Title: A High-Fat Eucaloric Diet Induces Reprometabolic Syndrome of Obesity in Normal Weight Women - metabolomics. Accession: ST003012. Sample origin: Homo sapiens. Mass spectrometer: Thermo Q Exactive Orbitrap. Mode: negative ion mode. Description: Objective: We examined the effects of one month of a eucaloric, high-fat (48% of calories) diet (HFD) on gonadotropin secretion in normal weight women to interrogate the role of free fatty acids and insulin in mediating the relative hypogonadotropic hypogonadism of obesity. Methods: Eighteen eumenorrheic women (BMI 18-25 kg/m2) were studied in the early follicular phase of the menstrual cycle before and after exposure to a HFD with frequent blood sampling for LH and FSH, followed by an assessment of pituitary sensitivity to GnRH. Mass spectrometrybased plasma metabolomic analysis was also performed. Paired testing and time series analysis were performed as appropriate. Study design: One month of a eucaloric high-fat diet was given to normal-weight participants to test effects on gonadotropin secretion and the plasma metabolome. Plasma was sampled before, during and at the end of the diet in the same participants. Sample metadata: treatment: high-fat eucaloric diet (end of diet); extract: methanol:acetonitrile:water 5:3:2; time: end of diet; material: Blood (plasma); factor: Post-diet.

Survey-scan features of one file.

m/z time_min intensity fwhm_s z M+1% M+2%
194.103 1.91 7.1e4 6 - - -
524.300 1.91 6.6e4 5 - - -
203.082 1.91 6.4e4 2 - - -
206.898 1.91 6.4e4 10 - - -
261.026 1.91 6.3e4 3 - - -
584.358 1.91 6.0e4 6 - - -
149.009 1.91 5.8e4 2 - - -
254.961 1.91 5.1e4 2 - - -
857.676 1.91 4.4e4 5 - - -
353.201 1.92 4.4e5 2 1 15 -
255.161 1.92 8.7e4 8 - - -
305.033 1.92 8.1e4 5 - - -
155.070 1.92 7.3e4 13 - - -
208.118 1.92 6.9e4 6 - - -
172.040 1.92 2.4e5 3 - - -
397.227 1.92 1.9e5 2 - - -
452.279 1.92 1.9e5 4 - - -
480.309 1.92 1.3e5 8 1 40 -
138.909 1.92 7.1e4 8 - - -
92.727 1.92 7.0e4 3 - - -
184.949 1.92 5.4e4 5 - - -
190.954 1.92 4.1e4 2 - - -
421.226 1.93 3.0e5 3 1 28 -
323.190 1.93 1.4e5 2 - - -
116.923 1.93 1.4e5 8 - - -
299.260 1.93 1.0e5 9 - - -
441.253 1.93 9.1e4 2 - - -
305.161 1.93 7.4e4 7 - - -
787.534 1.93 7.2e4 8 - - -
108.005 1.93 5.6e4 6 - - -
101.932 1.93 4.7e4 9 - - -
169.061 1.93 4.3e4 2 - - -
144.922 1.93 2.2e5 12 - - -
305.216 1.93 1.5e5 3 - - -
156.066 1.93 1.2e5 5 - - -
224.121 1.93 7.6e4 7 - - -
119.024 1.93 4.6e4 2 - - -
582.378 1.94 4.4e5 17 - - -
556.326 1.94 3.9e5 6 1 29 -
253.093 1.94 1.9e5 5 - - -
201.149 1.94 1.6e5 5 - - -
622.335 1.94 1.5e5 8 1 27 -
720.898 1.94 1.3e5 2 2 88 -
597.306 1.94 1.1e5 2 - - -
612.262 1.94 8.8e4 7 - - -
856.512 1.94 8.6e4 7 - - -
136.039 1.94 7.6e4 4 - - -
229.181 1.94 7.5e4 3 - - -
609.323 1.94 7.4e4 7 - - -
222.134 1.94 7.3e4 5 - - -
638.369 1.94 6.7e4 12 - - -
375.258 1.94 6.3e4 20 - - -
624.314 1.94 6.3e4 4 - - -
238.098 1.94 6.1e4 4 - - -
183.012 1.94 5.5e4 4 - - -
530.302 1.94 4.8e4 3 - - -
858.524 1.94 4.7e4 4 - - -
241.181 1.94 4.6e4 3 - - -
102.018 1.94 4.3e4 3 - - -
165.091 1.95 3.6e5 5 1 12 -
208.105 1.95 2.4e5 7 1 23 -
162.099 1.95 2.1e5 5 - - -
313.115 1.95 2.1e5 5 - - -
786.530 1.95 1.5e5 7 - - -
151.039 1.95 1.2e5 2 - - -
810.530 1.95 1.0e5 9 1 49 -
203.046 1.95 7.7e4 2 - - -
524.279 1.95 6.8e4 10 - - -
303.200 1.95 6.6e4 3 - - -
367.216 1.95 6.2e4 1 - - -
449.256 1.95 4.8e4 4 - - -
843.557 1.95 4.6e4 4 - - -
190.050 1.95 4.2e4 3 - - -
297.120 1.95 4.0e5 6 - - -
407.208 1.95 1.8e5 2 - - -
307.195 1.95 1.8e5 3 - - -
405.192 1.95 9.2e4 1 - - -
183.102 1.95 8.9e4 10 - - -
329.198 1.95 6.5e4 4 - - -
295.086 1.95 6.4e4 5 - - -
251.113 1.95 6.0e4 3 - - -
287.150 1.95 4.6e4 3 - - -
205.107 1.95 4.2e4 4 - - -
337.206 1.96 1.8e5 2 - - -
150.001 1.97 2.8e5 2 - - -
209.102 1.97 2.3e5 6 - - -
199.133 1.97 1.9e5 5 - - -
373.242 1.97 8.0e4 13 - - -
528.310 1.97 6.1e4 9 - - -
652.384 1.97 5.5e4 8 - - -
371.084 1.97 4.9e4 4 - - -
680.415 1.97 4.7e4 5 - - -
333.208 1.97 2.1e5 3 1 27 -
477.282 1.97 1.6e5 4 - - -
885.551 1.97 1.4e5 9 1 51 -
588.331 1.97 1.2e5 6 - - -
500.279 1.97 1.2e5 14 - - -
381.232 1.97 1.1e5 2 - - -
778.562 1.97 1.1e5 30 1 44 -
602.347 1.97 9.8e4 6 1 40 -
524.336 1.97 7.7e4 7 - - -
792.580 1.97 7.4e4 22 1 48 -
857.516 1.97 6.4e4 8 - - -
294.179 1.97 6.2e4 3 - - -
353.217 1.97 6.1e4 4 - - -
504.311 1.97 5.6e4 4 - - -
664.384 1.97 5.6e4 7 - - -
554.303 1.97 3.9e4 2 - - -
213.149 1.98 2.6e5 14 - - -
419.248 1.98 1.2e5 10 - - -
802.561 1.98 5.6e4 18 - - -
425.258 1.98 4.6e4 2 - - -
137.023 1.98 3.7e4 2 - - -
127.014 1.98 3.5e4 7 - - -
632.319 1.98 1.3e5 6 1 35 -
277.145 1.98 1.1e5 3 - - -
351.221 1.98 7.5e4 3 - - -
538.352 1.98 7.4e4 7 - - -
343.071 1.98 6.6e4 8 - - -
524.148 1.98 5.2e4 7 - - -
636.262 1.98 4.9e4 4 - - -
284.195 1.98 4.3e4 3 - - -
257.176 1.99 2.1e5 4 1 18 -
152.034 1.99 1.4e5 2 - - -
580.327 1.99 1.2e5 5 - - -
321.211 1.99 1.0e5 3 - - -
105.018 1.99 8.0e4 29 - - -
433.263 1.99 7.8e4 12 - - -
497.129 1.99 5.0e4 4 - - -
660.351 1.99 4.8e4 2 - - -
604.363 1.99 4.4e4 4 - - -
473.283 2.00 2.2e5 2 1 23 -
646.335 2.00 8.7e4 5 - - -
281.176 2.00 5.4e4 8 - - -
590.348 2.00 4.5e4 4 - - -
305.180 2.00 6.1e4 10 - - -
268.192 2.00 5.7e4 7 - - -
431.248 2.00 5.3e4 10 - - -
528.274 2.00 4.7e4 2 - - -
290.198 2.00 4.5e4 1 - - -
270.208 2.01 1.4e5 3 - - -
225.113 2.01 6.1e4 8 - - -
357.087 2.01 5.8e4 5 - - -
343.213 2.01 1.2e5 4 - - -
197.118 2.01 3.5e4 3 - - -
199.170 2.02 1.7e5 5 - - -
115.919 2.02 1.3e5 14 - - -
269.176 2.02 1.0e5 7 - - -
116.924 2.02 8.5e4 3 - - -
417.232 2.02 6.8e4 12 - - -
299.198 2.02 5.0e4 2 - - -
498.263 2.02 3.7e4 2 - - -
445.138 2.03 2.1e5 12 - - -
211.127 2.03 1.2e5 10 - - -
894.549 2.03 6.9e4 13 - - -
419.230 2.03 6.0e4 6 - - -
568.363 2.03 4.5e5 17 - - -
215.165 2.03 3.1e5 12 - - -
478.295 2.03 3.0e5 6 1 27 -
297.047 2.03 2.5e5 3 - - -
209.118 2.03 2.1e5 9 - - -
433.237 2.03 9.5e4 5 - - -
521.119 2.03 7.2e4 8 - - -
331.192 2.03 7.2e4 3 - - -
599.321 2.03 6.3e4 4 - - -
315.058 2.03 6.0e4 1 - - -
160.935 2.03 5.3e4 13 - - -
111.044 2.03 3.5e4 4 - - -
125.096 2.04 5.2e4 3 - - -
298.047 2.04 4.5e4 2 - - -
257.133 2.04 4.8e4 8 - - -
153.091 2.05 1.8e5 4 - - -
215.051 2.05 1.6e5 3 - - -
104.024 2.05 1.9e5 1 - - -
161.082 2.05 1.9e5 1 - - -
225.089 2.05 9.3e4 2 - - -
142.040 2.05 7.5e4 2 - - -
213.089 2.05 7.5e4 2 - - -
120.019 2.05 7.3e4 1 - - -
92.032 2.05 7.0e4 3 - - -
156.056 2.05 6.1e4 2 - - -
191.107 2.06 1.1e5 8 - - -
155.107 2.06 1.0e5 8 - - -
507.158 2.06 6.6e4 7 - - -
503.109 2.07 2.8e5 9 1 33 24
299.187 2.07 7.8e4 6 - - -
538.316 2.07 7.6e4 6 - - -
291.162 2.07 6.0e4 11 - - -
285.066 2.07 2.1e5 2 - - -
248.961 2.07 7.3e4 11 - - -
422.258 2.07 6.2e4 7 - - -
197.191 2.07 4.5e4 5 - - -
373.260 2.07 3.7e4 2 - - -
224.027 2.08 2.6e5 2 - - -
286.203 2.08 1.7e5 3 - - -
311.118 2.08 1.4e5 7 - - -
91.021 2.08 1.0e5 2 - - -
102.955 2.08 9.2e4 19 - - -
272.187 2.08 6.6e4 2 - - -
359.245 2.08 5.3e4 6 - - -
652.385 2.08 4.2e4 2 - - -
694.395 2.08 3.9e4 3 - - -
226.181 2.08 6.8e4 2 - - -
216.168 2.08 4.3e4 5 - - -
271.192 2.09 1.6e5 3 - - -
357.247 2.09 1.3e5 13 - - -
353.184 2.09 7.8e4 9 - - -
497.168 2.09 7.3e4 9 - - -
319.195 2.09 6.2e4 7 - - -
446.140 2.09 6.1e4 9 - - -
626.347 2.09 5.8e4 5 - - -
91.842 2.09 5.6e4 15 - - -
432.179 2.09 5.4e4 3 - - -
262.976 2.09 5.4e4 10 - - -
341.252 2.09 4.1e4 3 - - -
162.953 2.09 4.5e5 2 - - -
371.139 2.09 3.8e5 6 1 19 13
580.363 2.09 3.4e5 8 1 26 -
468.192 2.09 3.3e5 10 - - -
852.576 2.09 3.2e5 23 1 53 -
566.347 2.09 3.2e5 7 1 31 -
417.268 2.09 3.1e5 13 1 31 -
283.192 2.09 2.5e5 12 1 20 -
359.263 2.09 2.4e5 8 - - -
421.263 2.09 1.1e5 13 - - -
411.385 2.09 1.1e5 6 - - -
407.283 2.09 1.0e5 17 - - -
435.279 2.09 9.1e4 17 - - -
295.192 2.09 8.7e4 4 - - -
164.950 2.09 7.9e4 2 - - -
339.236 2.09 7.7e4 20 - - -
552.332 2.09 6.9e4 4 - - -
612.332 2.09 6.6e4 4 - - -
891.596 2.09 6.5e4 21 - - -
319.177 2.09 5.8e4 7 - - -
313.166 2.09 4.7e4 1 - - -
470.189 2.09 3.7e4 2 - - -
119.034 2.10 4.4e5 30 - - -
403.253 2.10 3.6e5 9 1 22 17
282.208 2.10 3.2e5 5 1 17 -
167.107 2.10 2.3e5 7 - - -
277.145 2.10 1.4e5 4 - - -
425.131 2.10 1.1e5 16 - - -
421.149 2.10 1.1e5 15 - - -
367.199 2.10 8.7e4 8 - - -
379.198 2.10 6.9e4 6 - - -
353.209 2.10 6.7e4 2 - - -
223.134 2.10 6.4e4 8 - - -
295.228 2.10 4.4e4 7 - - -
126.030 2.10 4.2e4 2 - - -
181.123 2.10 4.0e4 4 - - -
347.226 2.10 5.9e4 6 - - -
391.271 2.10 3.7e4 5 - - -
469.193 2.11 8.7e4 10 - - -
524.279 2.11 7.4e4 5 - - -
116.924 2.11 6.3e4 3 - - -
360.266 2.11 5.6e4 4 - - -
311.014 2.11 4.2e4 9 - - -
419.152 2.12 3.1e5 13 1 25 -
233.155 2.12 5.3e4 4 - - -
361.242 2.12 4.9e4 6 - - -
436.283 2.12 4.5e4 4 - - -
219.102 2.12 6.5e4 2 - - -
243.197 2.13 2.5e5 3 - - -
205.123 2.13 2.1e5 2 - - -
448.173 2.13 9.5e4 2 - - -
371.226 2.13 5.2e4 12 - - -
309.208 2.13 3.0e5 4 1 19 -
433.152 2.13 1.5e5 11 - - -
90.008 2.13 1.5e5 4 - - -
481.266 2.13 7.8e4 12 - - -
371.066 2.13 6.0e4 2 - - -
456.271 2.13 5.6e4 1 - - -
211.134 2.14 2.8e5 3 - - -
876.577 2.14 1.2e5 25 1 59 -
459.203 2.14 3.5e5 4 1 27 -
297.207 2.14 8.4e4 5 - - -
213.186 2.14 7.3e4 9 - - -
89.013 2.15 7.4e4 4 - - -
252.101 2.15 7.4e4 4 - - -
176.082 2.15 6.6e4 4 - - -
93.044 2.15 5.4e4 4 - - -
237.111 2.15 4.5e4 1 - - -
445.369 2.16 7.7e4 8 - - -
229.181 2.16 2.8e5 8 - - -
285.207 2.16 2.8e5 3 - - -
225.110 2.16 1.2e5 2 - - -
487.419 2.16 1.1e5 2 - - -
285.186 2.16 9.9e4 3 - - -
463.329 2.16 8.4e4 2 - - -
501.111 2.16 7.5e4 15 - - -
242.184 2.16 5.3e4 5 - - -
413.166 2.17 1.9e5 16 - - -
327.218 2.17 6.6e4 20 - - -
371.244 2.17 8.5e4 3 - - -
428.874 2.17 7.5e4 1 - - -
219.139 2.17 5.0e4 2 - - -
225.149 2.18 1.0e5 4 - - -
169.061 2.18 6.5e4 1 - - -
445.193 2.18 5.6e4 3 - - -
91.021 2.18 2.2e5 2 - - -
359.085 2.19 1.3e5 2 - - -
507.369 2.19 6.4e4 4 - - -
818.593 2.19 4.9e4 8 - - -
297.047 2.19 2.3e5 2 - - -
490.149 2.19 1.9e5 11 - - -
253.181 2.19 1.6e5 2 - - -
491.144 2.19 9.6e4 10 - - -
93.399 2.19 6.9e4 27 - - -
176.057 2.19 5.6e4 4 - - -
91.842 2.19 4.9e4 4 - - -
866.591 2.20 3.9e5 22 1 55 -
255.197 2.20 1.7e5 12 - - -
598.371 2.20 5.2e4 2 - - -
500.279 2.20 4.6e4 4 - - -
87.951 2.20 4.1e4 4 - - -
421.300 2.21 8.1e4 22 - - -
116.931 2.21 6.4e4 7 - - -
890.593 2.21 1.4e5 15 - - -
505.160 2.21 1.1e5 10 - - -
531.249 2.21 1.0e5 26 - - -
816.577 2.21 8.0e4 23 - - -
323.223 2.21 8.0e4 6 - - -
596.498 2.21 7.1e4 5 - - -
877.580 2.21 6.6e4 2 - - -
391.289 2.22 4.1e5 24 1 23 -
257.176 2.22 3.4e5 2 - - -
521.388 2.22 1.3e5 16 - - -
467.252 2.22 8.3e4 31 - - -
688.582 2.22 7.5e4 8 - - -
451.292 2.22 6.5e4 2 - - -
241.181 2.22 3.3e5 8 - - -
315.254 2.22 1.6e5 3 - - -
612.332 2.22 6.2e4 2 - - -
391.270 2.22 5.4e4 6 - - -
299.223 2.23 1.0e5 3 - - -
653.359 2.23 7.8e4 11 - - -
381.196 2.23 6.0e4 7 - - -
117.054 2.23 4.1e4 2 - - -
405.305 2.23 3.3e5 15 1 26 -
453.323 2.23 2.9e5 3 1 27 -
449.295 2.23 2.1e5 10 - - -
501.435 2.23 2.0e5 2 - - -
477.344 2.23 1.8e5 2 - - -
223.028 2.23 7.6e4 3 - - -
343.268 2.23 7.6e4 18 - - -
85.173 2.23 4.3e4 3 - - -
149.046 2.24 4.1e5 4 - - -
210.078 2.24 3.6e5 3 - - -
80.024 2.24 3.3e5 3 - - -
121.039 2.24 3.2e5 3 - - -
90.008 2.24 3.2e5 3 - - -
161.046 2.24 3.2e5 3 - - -
160.062 2.24 3.1e5 3 - - -
158.071 2.24 3.0e5 3 - - -
202.073 2.24 2.9e5 4 - - -
158.046 2.24 2.9e5 3 - - -
146.035 2.24 2.9e5 3 - - -
94.040 2.24 2.6e5 2 - - -
67.029 2.24 2.6e5 3 - - -
112.050 2.24 2.3e5 1 - - -
160.051 2.24 2.2e5 3 - - -
211.073 2.24 2.0e5 1 - - -
169.051 2.24 2.0e5 3 - - -
143.035 2.24 1.8e5 4 - - -
188.057 2.24 1.8e5 3 - - -
243.100 2.24 1.8e5 2 - - -
187.098 2.24 1.7e5 3 - - -
239.126 2.24 1.4e5 2 - - -
125.054 2.24 1.2e5 3 - - -
481.354 2.24 1.1e5 3 - - -
129.045 2.24 1.0e5 3 - - -
278.116 2.24 9.8e4 3 - - -
226.085 2.24 9.7e4 3 - - -
579.412 2.24 9.5e4 2 - - -
148.087 2.24 8.8e4 2 - - -
253.142 2.24 8.7e4 2 - - -
176.046 2.24 8.7e4 6 - - -
93.027 2.24 8.6e4 4 - - -
126.030 2.24 7.6e4 5 - - -
84.020 2.24 7.1e4 3 - - -
112.998 2.24 5.8e4 4 - - -
155.045 2.24 5.4e4 5 - - -
293.213 2.24 1.5e5 2 - - -
612.407 2.24 9.5e4 9 - - -
242.105 2.24 8.8e4 2 - - -
868.602 2.24 8.5e4 22 - - -
793.551 2.24 8.5e4 13 - - -
843.589 2.24 5.5e4 18 - - -
865.580 2.25 3.7e5 28 - - -
237.150 2.25 1.9e5 2 - - -
221.154 2.25 1.4e5 3 - - -
87.839 2.25 7.7e4 11 - - -
295.228 2.25 3.1e5 3 1 21 -
267.197 2.25 9.3e4 9 - - -
418.272 2.25 6.1e4 3 - - -
188.093 2.26 4.4e5 2 - - -
184.062 2.26 3.9e5 2 - - -
227.105 2.26 3.4e5 2 - - -
156.056 2.26 3.3e5 4 - - -
